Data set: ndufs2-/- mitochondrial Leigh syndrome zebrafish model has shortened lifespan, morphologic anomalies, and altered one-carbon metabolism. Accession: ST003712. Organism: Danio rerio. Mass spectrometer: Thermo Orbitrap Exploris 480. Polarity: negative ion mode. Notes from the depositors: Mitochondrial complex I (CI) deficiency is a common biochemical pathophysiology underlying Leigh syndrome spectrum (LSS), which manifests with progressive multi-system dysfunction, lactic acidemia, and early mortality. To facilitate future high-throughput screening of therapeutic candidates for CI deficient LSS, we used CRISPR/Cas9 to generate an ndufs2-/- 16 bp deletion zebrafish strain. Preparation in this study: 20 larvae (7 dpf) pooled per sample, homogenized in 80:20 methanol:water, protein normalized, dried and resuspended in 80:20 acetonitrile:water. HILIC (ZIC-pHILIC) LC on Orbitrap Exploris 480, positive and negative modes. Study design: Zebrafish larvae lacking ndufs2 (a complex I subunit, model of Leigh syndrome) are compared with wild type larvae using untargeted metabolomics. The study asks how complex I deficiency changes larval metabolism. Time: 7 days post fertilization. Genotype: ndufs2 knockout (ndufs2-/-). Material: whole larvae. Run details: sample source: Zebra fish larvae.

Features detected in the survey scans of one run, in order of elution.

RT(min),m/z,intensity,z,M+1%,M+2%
6.89,199.038,1.1e6,-,-,-
6.89,257.240,1.9e5,-,-,-
6.89,240.023,1.5e5,-,-,-
6.89,265.045,1.2e5,-,-,-
6.91,208.986,2.0e6,-,-,-
6.94,100.041,4.2e5,-,-,-
6.94,433.195,2.6e5,-,-,-
6.94,308.100,2.1e5,-,-,-
6.94,190.073,1.7e5,-,-,-
6.94,212.068,1.5e5,-,-,-
6.94,210.014,1.4e5,-,-,-
6.94,248.079,1.4e5,-,-,-
6.94,251.035,1.3e5,-,-,-
6.96,190.036,2.4e5,-,-,-
6.96,897.963,2.1e5,2,75,-
6.98,214.066,1.6e6,1,9,-
6.98,320.063,6.8e5,1,16,-
6.98,203.020,6.3e5,-,-,-
6.98,220.083,2.6e5,-,-,-
6.98,293.115,2.4e5,-,-,-
6.98,82.030,2.3e5,-,-,-
6.98,250.059,1.9e5,-,-,-
6.98,204.005,1.9e5,-,-,-
6.98,231.024,1.9e5,-,-,-
6.98,1081.191,1.7e5,-,-,-
6.98,297.047,1.7e5,-,-,-
6.98,228.050,1.6e5,-,-,-
6.98,246.110,1.6e5,-,-,-
6.98,178.055,1.4e5,-,-,-
7.01,105.020,9.9e5,-,-,-
7.01,338.110,8.1e5,1,9,-
7.01,236.006,5.4e5,-,-,-
7.01,208.935,1.9e5,-,-,-
7.01,211.029,1.7e5,-,-,-
7.01,257.240,1.5e5,-,-,-
7.01,320.038,1.4e5,-,-,-
7.03,310.098,1.2e6,-,-,-
7.03,168.078,8.7e5,-,-,-
7.03,172.958,5.7e5,-,-,-
7.03,201.041,4.6e5,-,-,-
